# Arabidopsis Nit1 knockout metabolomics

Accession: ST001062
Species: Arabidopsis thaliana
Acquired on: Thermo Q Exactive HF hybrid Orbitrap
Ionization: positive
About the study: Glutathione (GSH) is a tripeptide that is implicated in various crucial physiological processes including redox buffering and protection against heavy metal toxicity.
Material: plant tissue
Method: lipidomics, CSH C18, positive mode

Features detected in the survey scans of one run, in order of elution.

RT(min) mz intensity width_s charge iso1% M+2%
5.92 701.4113 6.1e5 4 - - -
5.92 848.5053 4.7e5 4 - - -
5.92 191.0706 4.3e5 7 - - -
5.93 887.5666 1.0e6 5 1 54 16
5.96 837.5246 4.6e5 4 1 50 46
5.96 577.5198 3.3e6 3 1 38 8
5.96 339.2899 3.0e6 3 1 23 -
5.96 770.5710 2.8e6 3 1 50 11
5.96 802.6418 2.2e6 3 1 49 14
5.96 903.5649 1.5e6 3 1 57 21
5.96 595.5304 1.2e6 3 - - -
5.96 795.5392 1.1e6 4 1 47 15
5.96 912.5422 6.8e5 4 - - -
5.96 792.5544 5.5e5 3 1 37 -
5.96 847.5523 5.1e5 3 1 44 -
5.96 814.6337 5.0e5 4 - - -
5.96 194.8880 4.4e5 4 - - -
5.96 757.5839 3.8e5 2 - - -
5.96 996.6439 3.6e5 3 - - -
5.96 193.6492 3.5e5 3 - - -
5.96 796.5842 3.2e5 2 1 45 -
5.97 279.1528 5.2e5 7 - - -
5.98 214.0743 6.4e5 20 - - -
5.98 233.1125 5.3e5 43 - - -
5.99 891.5280 2.8e6 4 1 71 37
5.99 931.5208 1.5e6 3 1 65 34
5.99 762.6017 1.1e6 3 1 43 -
5.99 325.2209 6.7e5 14 - - -
5.99 596.5279 6.3e5 4 1 48 -
5.99 863.5117 3.9e5 4 1 60 -
6.00 214.9553 3.2e5 4 - - -
6.00 213.2301 3.2e5 6 - - -
6.01 660.5576 9.6e5 3 1 49 -
6.01 812.6935 6.2e5 6 1 80 -
6.01 341.3058 3.9e5 4 - - -
6.02 768.5786 2.2e6 4 1 54 -
6.02 947.5160 1.1e6 2 1 63 44
6.02 579.5353 5.2e5 3 - - -
6.02 924.5255 4.9e5 3 - - -
6.02 766.6523 4.8e5 2 - - -
6.02 665.5122 4.1e5 3 1 51 -
6.02 475.4307 4.0e5 3 - - -
6.02 214.1486 3.6e5 8 - - -
6.02 195.1577 3.3e5 14 - - -
6.03 214.1019 1.3e6 5 - - -
6.04 301.1414 3.7e6 9 1 19 -
6.04 413.2668 9.2e5 9 - - -
6.04 214.1056 5.3e5 8 - - -
6.04 214.0710 3.7e5 12 - - -
6.04 242.1210 6.8e5 42 - - -
6.04 783.6500 4.9e5 3 - - -
6.05 214.0343 3.5e5 5 - - -
6.07 782.6460 7.5e5 8 - - -
6.07 583.4157 5.5e5 5 1 53 -
6.07 367.2679 3.5e5 12 - - -
6.07 654.6043 2.2e6 5 1 43 -
6.07 810.5995 1.8e6 5 1 54 -
6.07 767.6348 8.9e5 3 1 70 26
6.07 197.1508 6.9e5 3 - - -
6.07 840.6470 6.8e5 6 - - -
6.07 998.7232 5.9e5 4 1 60 -
6.07 258.0979 5.5e5 16 - - -
6.07 887.7300 5.2e5 5 1 69 -
6.07 996.7150 5.1e5 3 - - -
6.07 197.1567 4.7e5 3 - - -
6.07 758.5702 3.8e5 5 - - -
6.07 197.4017 3.6e5 4 - - -
6.08 214.0804 1.6e6 31 - - -
6.08 200.0740 8.1e5 41 - - -
6.09 214.1455 4.1e5 8 - - -
6.10 969.6498 2.0e6 4 1 62 16
6.10 964.6954 7.6e5 4 1 67 -
6.10 281.1654 7.0e5 42 - - -
6.10 188.0551 5.6e5 41 - - -
6.10 563.5193 3.2e5 3 1 54 -
6.10 852.6495 6.5e5 4 1 72 -
6.10 247.1669 5.2e5 42 - - -
6.10 214.1091 3.9e5 4 - - -
6.11 131.1630 1.4e6 3 - - -
6.11 194.1213 3.7e5 9 - - -
6.11 883.5370 3.7e5 3 1 68 -
6.11 393.2910 3.3e5 3 - - -
6.12 907.5345 4.0e6 2 1 55 21
6.12 805.5813 3.6e6 3 1 52 18
6.12 800.6252 2.4e6 3 1 50 16
6.12 187.0619 9.5e5 52 - - -
6.12 209.0811 8.8e5 3 - - -
6.12 551.5521 8.8e5 2 1 30 -
6.12 350.2547 8.0e5 16 - - -
6.12 436.3426 7.5e5 13 - - -
6.12 769.4871 6.7e5 3 1 35 -
6.12 228.1052 6.6e5 41 - - -
6.12 191.0706 6.3e5 5 - - -
6.12 880.6289 6.0e5 5 - - -
6.12 144.1749 4.7e5 41 - - -
6.12 764.5316 4.1e5 5 - - -
6.12 932.6408 4.0e5 2 1 52 -
6.13 366.2644 1.5e6 13 - - -
6.13 478.3899 9.0e5 6 1 37 -
6.13 891.5280 8.8e5 2 - - -
6.13 551.4258 6.8e5 3 - - -
6.13 210.6643 5.4e5 5 - - -
6.13 221.3845 5.0e5 3 - - -
6.13 210.6707 3.7e5 5 - - -
6.13 536.5773 8.5e5 2 - - -
6.16 980.6482 3.3e6 5 1 84 53
6.16 994.6650 2.1e6 5 1 81 46
6.16 1008.6814 8.9e5 5 1 82 -
6.16 615.2461 5.7e5 5 1 36 -
6.16 906.5826 5.5e5 2 - - -
6.16 905.5790 5.3e5 3 - - -
6.16 1088.7061 5.3e5 2 - - -
6.16 1090.7169 5.2e5 3 - - -
6.17 223.6323 4.0e6 5 2 17 -
6.17 223.3889 3.5e6 5 2 36 -
6.17 223.6393 2.5e6 5 2 15 -
6.17 834.5311 7.6e5 4 1 34 -
6.17 893.0555 3.8e5 3 3 132 -
6.17 953.6016 6.5e5 4 1 65 -
6.17 223.1303 4.9e5 5 - - -
6.18 895.0337 3.9e5 4 - - -
6.20 720.5539 1.5e6 6 1 51 -
6.21 304.2110 6.2e5 3 - - -
6.21 751.5515 5.1e5 2 - - -
6.21 878.5206 4.8e5 4 - - -
6.21 937.5311 4.4e5 3 - - -
6.21 838.6578 8.7e5 4 1 53 -
6.22 568.4277 9.0e5 4 - - -
6.22 939.7133 3.3e5 2 - - -
6.23 214.1016 1.1e6 3 - - -
6.23 214.1089 3.6e5 2 - - -
6.23 684.2035 3.3e5 4 - - -
6.25 915.5258 4.1e6 4 1 69 38
6.25 814.6332 3.9e6 3 1 51 14
6.25 163.1330 1.8e6 95 - - -
6.25 844.6079 1.7e6 4 1 54 18
6.25 214.1008 1.0e6 6 - - -
6.25 870.6227 8.1e5 4 1 53 -
6.25 551.4257 5.5e5 4 - - -
6.25 553.4375 5.0e5 6 - - -
6.25 938.5398 3.6e5 4 - - -
6.25 584.5264 3.6e5 3 - - -
6.25 840.6510 3.3e5 2 - - -
6.26 942.5539 3.8e5 4 - - -
6.26 746.5714 9.0e5 4 1 41 -
6.27 749.6241 2.3e6 4 1 56 19
6.27 214.1056 5.0e5 14 - - -
6.28 939.5492 2.8e6 6 1 79 40
6.28 552.4326 1.0e6 7 - - -
6.28 679.6191 9.1e5 4 - - -
6.28 810.6020 8.3e5 3 1 49 -
6.28 888.5662 6.1e5 7 - - -
6.28 697.6286 5.0e5 3 - - -
6.28 766.6508 4.8e5 3 1 54 -
6.28 962.5344 4.4e5 3 1 54 -
6.28 812.6937 4.4e5 3 1 43 -
6.28 543.4932 4.2e5 5 - - -
6.28 848.6605 4.2e5 2 1 68 -
6.28 748.6150 3.5e5 4 - - -
6.28 800.6605 3.4e5 4 1 48 -
6.29 907.5348 2.1e6 3 1 63 19
6.29 789.6169 1.4e6 6 1 52 13
6.29 826.6771 5.1e5 3 1 48 -
6.29 737.6229 3.2e5 2 - - -
6.30 961.5309 5.9e5 3 - - -
6.30 144.1749 4.5e5 15 - - -
6.31 146.0636 3.6e5 6 - - -
6.31 640.5787 5.8e5 4 - - -
6.32 337.2740 3.8e6 4 1 23 -
6.32 152.6324 1.2e6 3 - - -
6.32 263.2372 7.7e5 3 1 23 -
6.32 152.8832 5.0e5 3 - - -
6.32 782.6459 4.2e5 4 - - -
6.32 152.8872 3.4e5 4 - - -
6.33 593.5149 1.6e6 4 1 52 6
6.33 680.6213 9.3e5 6 - - -
6.33 152.6364 7.9e5 3 2 10 -
6.33 535.4729 4.0e5 3 1 46 -
6.34 631.4708 2.8e6 4 1 39 13
6.34 478.3901 1.1e6 11 1 31 -
6.34 683.4842 9.1e5 3 1 57 -
6.34 153.8711 6.1e5 4 - - -
6.34 889.5237 3.8e5 3 1 42 -
6.34 532.4402 3.8e5 10 1 26 -
6.34 153.8751 3.6e5 4 - - -
6.34 931.5959 1.0e6 3 1 60 23
6.34 673.4560 8.5e5 4 1 57 35
6.34 308.2078 3.8e5 61 - - -
6.37 131.1626 1.7e6 13 - - -
6.37 693.5286 3.4e5 4 - - -
6.38 214.0803 1.9e6 22 - - -
6.38 214.0346 3.9e5 5 - - -
6.39 878.6706 2.3e6 3 1 57 19
6.39 856.6888 1.9e6 3 1 43 11
6.39 413.2668 1.1e6 7 1 31 -
6.39 664.5897 1.1e6 4 1 46 -
6.39 657.4867 9.3e5 4 1 43 -
6.39 350.2548 8.1e5 60 - - -
6.39 436.3424 6.6e5 8 - - -
6.39 601.5197 4.8e5 4 1 43 -
